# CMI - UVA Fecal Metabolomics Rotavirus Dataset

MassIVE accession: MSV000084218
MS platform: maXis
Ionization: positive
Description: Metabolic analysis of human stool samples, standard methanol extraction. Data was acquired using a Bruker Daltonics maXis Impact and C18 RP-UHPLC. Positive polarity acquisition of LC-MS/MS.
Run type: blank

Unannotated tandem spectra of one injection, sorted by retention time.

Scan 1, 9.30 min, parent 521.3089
133.0884 [33],
147.0659 [40],
209.0144 [62],
225.0446 [68],
226.0451 [39],
271.2723 [38],
281.0504 [73],
299.0632 [162],
300.0575 [46],
326.9786 [30],
409.1847 [31],
503.3151 [35],
510.3207 [31],
521.3099 [999]

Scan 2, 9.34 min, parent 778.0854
225.9326 [41],
226.9332 [35],
227.0210 [32],
234.9650 [59],
243.9395 [113],
319.9451 [32],
337.9394 [37],
429.9495 [54],
439.9947 [42],
561.9353 [34],
660.8725 [32],
693.9934 [999],
694.9955 [229],
736.0341 [258]

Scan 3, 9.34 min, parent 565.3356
85.1025 [37],
123.0827 [45],
212.9013 [36],
213.1477 [39],
264.2689 [46],
281.2986 [47],
282.2820 [121],
283.2885 [115],
287.1169 [37],
309.3270 [34],
310.3110 [129],
327.3410 [58],
548.5289 [42],
565.3358 [999]

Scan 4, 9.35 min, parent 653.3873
109.1042 [38],
168.0658 [35],
184.0705 [38],
197.0779 [60],
234.8408 [39],
262.2574 [78],
270.8741 [38],
301.1808 [36],
636.5878 [41],
637.6049 [96],
638.6078 [38],
651.5412 [36],
651.5801 [74],
653.3915 [999]

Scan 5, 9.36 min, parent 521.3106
91.0582 [67],
123.0759 [57],
149.0481 [102],
164.0864 [77],
167.0516 [90],
223.0647 [189],
225.0408 [225],
226.0414 [64],
276.8627 [54],
299.0664 [195],
300.0589 [94],
301.0682 [77],
359.0301 [68],
521.3073 [999]

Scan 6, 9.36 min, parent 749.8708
87.0460 [371],
99.0807 [249],
101.0971 [214],
108.0861 [361],
115.0749 [361],
117.0912 [999],
137.1068 [232],
175.1339 [662],
195.1542 [165],
233.1752 [221],
283.2673 [251],
389.2531 [150],
447.2882 [145],
679.4739 [145]

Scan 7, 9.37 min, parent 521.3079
97.1011 [63],
149.0476 [132],
154.0914 [66],
167.0573 [119],
203.0067 [65],
207.0345 [89],
208.0021 [63],
223.0632 [337],
225.0404 [238],
281.2944 [76],
299.0642 [268],
359.0289 [83],
415.0399 [75],
521.3091 [999]

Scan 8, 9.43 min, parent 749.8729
87.0443 [569],
108.0873 [625],
115.0744 [440],
117.0934 [999],
137.1052 [400],
166.1327 [291],
175.1344 [625],
186.1268 [480],
233.1740 [284],
252.1942 [328],
283.2621 [526],
487.3184 [241],
505.3437 [275],
737.5174 [238]

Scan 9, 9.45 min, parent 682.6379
99.0803 [343],
117.0924 [733],
137.1103 [221],
157.1225 [214],
175.1372 [207],
181.0902 [196],
233.1828 [238],
280.2668 [361],
298.2734 [256],
628.5962 [280],
646.6237 [207],
664.6234 [999],
665.6276 [564],
682.6305 [508]

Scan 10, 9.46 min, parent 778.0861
153.0088 [70],
177.0974 [70],
216.9571 [60],
223.0647 [74],
243.9451 [75],
246.9186 [82],
315.9431 [70],
317.9411 [105],
355.0663 [77],
561.9666 [64],
693.9934 [999],
695.0124 [93],
736.0336 [195],
737.0474 [69]

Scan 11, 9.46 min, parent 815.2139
149.0458 [418],
167.0546 [237],
225.0457 [112],
239.0945 [377],
240.0986 [121],
281.0525 [251],
285.0122 [240],
299.0640 [587],
300.0661 [141],
344.9879 [158],
355.0728 [999],
356.0706 [115],
357.0746 [135],
813.6436 [403]

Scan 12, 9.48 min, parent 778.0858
99.0834 [67],
225.0056 [57],
225.9319 [55],
226.9124 [61],
243.9453 [75],
313.9523 [54],
337.9487 [51],
429.9470 [117],
449.9545 [80],
561.9849 [110],
693.9904 [999],
695.0022 [103],
736.0174 [51],
736.0538 [99]

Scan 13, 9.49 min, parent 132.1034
79.0003 [176],
86.0965 [999],
88.0056 [88],
89.0035 [72],
92.9043 [42],
97.0097 [100],
98.9647 [38],
102.9487 [50],
106.0182 [50],
115.9627 [182],
118.9671 [58],
121.9466 [34],
121.9680 [96],
132.1034 [259]

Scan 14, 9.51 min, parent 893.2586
149.0443 [316],
167.0587 [308],
207.0322 [240],
225.0443 [745],
239.0960 [310],
285.0092 [263],
297.0832 [426],
299.0638 [554],
355.0705 [999],
359.0321 [490],
360.0317 [248],
371.1030 [683],
373.1045 [333],
429.0960 [246]

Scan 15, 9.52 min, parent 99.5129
84.9471 [165],
88.0052 [942],
89.0020 [738],
93.0800 [187],
97.0101 [999],
98.0067 [755]

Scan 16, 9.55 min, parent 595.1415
223.0631 [270],
225.0456 [555],
226.0479 [183],
248.9890 [268],
281.0505 [261],
285.0139 [195],
299.0641 [999],
309.3319 [273],
310.3072 [717],
311.3119 [342],
328.3438 [240],
355.0757 [939],
356.0696 [316],
593.5975 [384]

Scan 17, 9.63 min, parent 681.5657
132.1022 [74],
149.0448 [100],
171.0176 [45],
190.9046 [81],
217.1077 [48],
223.0753 [55],
280.2769 [54],
288.0042 [48],
299.9039 [46],
346.0725 [50],
412.3803 [60],
661.5542 [46],
678.2153 [59],
681.5677 [999]

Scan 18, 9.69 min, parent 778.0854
153.0052 [61],
225.9310 [87],
243.9444 [99],
245.9394 [110],
307.9809 [61],
309.2803 [135],
356.0788 [59],
357.0470 [58],
449.9619 [68],
561.9720 [83],
693.9879 [999],
694.9973 [186],
736.0410 [230],
737.0405 [72]

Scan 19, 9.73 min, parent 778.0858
225.0433 [77],
225.9291 [79],
227.0436 [81],
238.9572 [115],
243.9396 [218],
297.9313 [101],
299.0599 [92],
309.2831 [185],
317.9351 [181],
457.1175 [88],
561.9764 [117],
693.9930 [999],
736.0342 [269],
737.0379 [129]

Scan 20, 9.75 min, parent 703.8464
87.0447 [300],
99.0823 [169],
108.0864 [300],
115.0751 [120],
117.0910 [999],
118.0932 [129],
157.1247 [127],
175.1354 [427],
195.1595 [75],
223.0674 [85],
225.0455 [80],
283.2588 [149],
291.2191 [91],
367.2751 [85]

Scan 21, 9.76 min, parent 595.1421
223.0661 [497],
225.0441 [597],
239.2348 [306],
265.2621 [212],
281.0508 [527],
285.0123 [319],
297.0848 [339],
299.0647 [999],
301.0583 [303],
309.3277 [270],
310.3135 [787],
311.3161 [334],
355.0706 [533],
578.6015 [242]

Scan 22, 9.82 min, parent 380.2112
98.9774 [217],
122.9748 [430],
130.9982 [292],
140.9830 [383],
157.0141 [280],
169.0014 [253],
174.9888 [324],
176.9910 [225],
184.9802 [209],
189.0086 [924],
199.0314 [284],
209.0871 [351],
339.1841 [999],
357.1990 [691]

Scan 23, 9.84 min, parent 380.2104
122.9713 [298],
131.0008 [307],
142.9990 [280],
159.0017 [275],
165.0224 [312],
174.9922 [458],
185.0087 [999],
187.0318 [270],
199.0305 [463],
203.0290 [477],
213.0515 [353],
337.1779 [362],
339.1811 [472],
357.1910 [490]

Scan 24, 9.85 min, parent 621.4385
80.9478 [359],
140.9874 [299],
185.0128 [339],
191.0054 [424],
212.9164 [397],
227.9258 [391],
228.9133 [287],
245.9375 [418],
248.9193 [287],
265.2527 [588],
337.1735 [330],
339.1858 [999],
357.1957 [945],
583.4719 [368]

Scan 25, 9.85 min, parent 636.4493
170.9974 [156],
177.0220 [149],
185.0102 [228],
199.0280 [136],
213.0462 [136],
283.2634 [159],
309.2806 [246],
339.1845 [999],
340.1833 [295],
341.1842 [136],
357.1908 [202],
358.2088 [169],
620.5956 [161],
633.4270 [184]

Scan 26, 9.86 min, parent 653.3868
113.0588 [40],
118.0896 [42],
128.9907 [49],
135.9859 [49],
171.0005 [42],
185.0099 [54],
187.0059 [39],
189.0147 [46],
224.0938 [43],
301.1667 [43],
339.1856 [115],
429.3062 [41],
651.3599 [60],
653.3919 [999]

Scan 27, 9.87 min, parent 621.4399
185.0192 [327],
195.0689 [324],
212.9208 [343],
248.9128 [421],
265.2582 [429],
287.9488 [332],
331.9521 [375],
339.1838 [953],
341.1806 [483],
357.1986 [999],
359.1833 [454],
540.0027 [535],
558.0190 [327],
583.4720 [354]

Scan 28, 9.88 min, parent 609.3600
95.0873 [26],
123.0446 [28],
139.1458 [29],
167.0579 [28],
204.1005 [30],
211.1534 [30],
213.1185 [26],
235.2107 [26],
267.0026 [34],
278.1890 [28],
280.1192 [33],
606.5085 [36],
607.5615 [30],
609.3638 [999]

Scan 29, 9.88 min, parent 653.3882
89.0591 [49],
112.9874 [70],
169.0480 [54],
180.0938 [50],
189.0084 [46],
199.0274 [68],
227.0884 [50],
240.0702 [65],
267.0004 [71],
335.1971 [62],
337.2021 [54],
339.1830 [51],
419.2562 [47],
653.3857 [999]

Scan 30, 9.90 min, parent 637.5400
121.1028 [76],
123.1160 [79],
149.0423 [96],
185.0118 [71],
187.0993 [73],
223.0244 [91],
307.1140 [79],
309.2844 [82],
339.1824 [290],
340.1994 [71],
341.1837 [125],
357.1953 [96],
598.6000 [70],
637.5372 [999]

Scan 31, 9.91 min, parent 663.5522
121.1046 [39],
149.1343 [42],
180.1146 [40],
184.9928 [38],
257.0264 [39],
339.1766 [75],
341.1804 [44],
357.0677 [41],
359.1878 [46],
490.2953 [48],
607.3904 [60],
623.4491 [61],
661.5372 [44],
663.5510 [999]

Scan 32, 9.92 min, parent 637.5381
97.1059 [39],
132.9793 [47],
167.0328 [42],
177.1145 [43],
185.0102 [42],
191.0005 [45],
237.0493 [48],
297.0800 [39],
299.0720 [46],
309.2775 [63],
339.1906 [55],
341.1816 [102],
599.4310 [51],
637.5360 [999]

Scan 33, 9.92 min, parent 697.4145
86.0979 [110],
121.0630 [75],
132.1038 [410],
133.1040 [50],
181.0518 [42],
199.0607 [65],
257.9862 [43],
280.1092 [45],
321.2248 [56],
400.2020 [42],
427.2621 [45],
626.3105 [62],
695.6113 [43],
697.4124 [999]

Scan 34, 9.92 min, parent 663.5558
136.0631 [105],
153.0207 [66],
174.9934 [81],
255.1259 [91],
266.9979 [65],
285.0126 [82],
327.0836 [70],
341.1836 [105],
343.1918 [66],
355.0763 [77],
384.1477 [99],
609.4877 [75],
661.4450 [126],
663.5518 [999]

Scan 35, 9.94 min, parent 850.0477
175.9894 [56],
208.9649 [32],
227.9268 [73],
245.9382 [105],
247.9322 [42],
248.9176 [41],
256.9682 [36],
563.9789 [69],
675.9833 [115],
684.6565 [46],
693.9891 [35],
807.8920 [33],
807.9992 [999],
809.0028 [144]

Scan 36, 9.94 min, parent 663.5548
97.0646 [41],
101.0723 [51],
123.0815 [58],
124.9729 [36],
186.9914 [43],
191.0000 [49],
271.1221 [39],
299.0626 [54],
313.1324 [42],
341.1719 [57],
359.1884 [47],
360.2064 [41],
661.5670 [36],
663.5560 [999]

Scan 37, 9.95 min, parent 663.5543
170.9876 [54],
224.1160 [39],
225.0414 [48],
226.0759 [36],
249.0027 [37],
289.0980 [38],
295.0759 [41],
340.1936 [37],
341.1862 [69],
357.1931 [40],
359.1882 [36],
439.1935 [62],
661.5461 [39],
663.5548 [999]

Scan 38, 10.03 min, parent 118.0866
76.9332 [190],
118.0866 [999]
